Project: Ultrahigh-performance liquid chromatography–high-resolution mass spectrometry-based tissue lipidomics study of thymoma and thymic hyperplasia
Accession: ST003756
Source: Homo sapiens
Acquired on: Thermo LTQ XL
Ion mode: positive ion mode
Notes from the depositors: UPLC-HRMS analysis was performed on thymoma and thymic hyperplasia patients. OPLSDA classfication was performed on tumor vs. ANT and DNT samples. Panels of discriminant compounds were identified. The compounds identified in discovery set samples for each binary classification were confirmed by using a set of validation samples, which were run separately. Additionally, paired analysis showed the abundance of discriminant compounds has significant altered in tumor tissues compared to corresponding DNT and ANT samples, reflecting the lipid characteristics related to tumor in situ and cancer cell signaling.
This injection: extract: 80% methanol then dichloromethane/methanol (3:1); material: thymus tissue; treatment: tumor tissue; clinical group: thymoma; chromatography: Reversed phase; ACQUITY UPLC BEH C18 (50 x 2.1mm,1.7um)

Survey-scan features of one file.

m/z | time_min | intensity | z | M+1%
1173.190 | 14.48 | 1.6e4 | 1 | 74
595.612 | 14.50 | 8.6e4 | - | -
1034.034 | 14.50 | 4.0e4 | 1 | 76
504.496 | 14.50 | 1.9e4 | 1 | 43
672.590 | 14.50 | 1.2e4 | 1 | 50
751.763 | 14.51 | 4.8e4 | 1 | 42
698.253 | 14.51 | 2.2e4 | 1 | 58
544.455 | 14.53 | 1.6e4 | 1 | 35
648.590 | 14.53 | 1.2e4 | 1 | 46
661.642 | 14.53 | 9.8e3 | - | -
902.697 | 14.55 | 7.8e4 | 1 | 52
850.629 | 14.55 | 1.6e4 | - | -
855.736 | 14.56 | 4.3e4 | 1 | 47
792.668 | 14.56 | 2.1e4 | 1 | 20
292.299 | 14.58 | 2.0e4 | - | -
832.660 | 14.58 | 1.5e4 | 1 | 58
808.619 | 14.58 | 1.3e4 | 1 | 55
639.648 | 14.58 | 1.0e4 | 1 | 50
594.589 | 14.58 | 1.0e4 | 1 | 38
824.614 | 14.59 | 6.9e4 | 1 | 43
661.659 | 14.59 | 5.4e4 | 1 | 32
734.627 | 14.59 | 5.2e4 | 1 | 38
706.596 | 14.59 | 2.9e4 | 1 | 42
556.543 | 14.61 | 7.5e4 | 1 | 25
583.612 | 14.61 | 5.0e4 | 1 | 35
523.554 | 14.61 | 1.8e4 | 1 | 27
551.549 | 14.61 | 1.1e4 | 1 | 54
1199.206 | 14.61 | 1.1e4 | - | -
876.681 | 14.64 | 4.5e4 | 1 | 58
522.595 | 14.64 | 1.7e4 | - | -
894.691 | 14.64 | 1.6e4 | 1 | 68
111.091 | 14.66 | 3.6e4 | - | -
1036.048 | 14.66 | 2.5e4 | 1 | 81
1062.065 | 14.66 | 2.1e4 | 1 | 55
572.486 | 14.66 | 1.3e4 | - | -
196.862 | 14.66 | 1.2e4 | - | -
532.523 | 14.66 | 1.1e4 | - | -
926.758 | 14.66 | 9.7e3 | 1 | 57
558.559 | 14.67 | 3.9e4 | 1 | 38
872.633 | 14.67 | 2.1e4 | 1 | 47
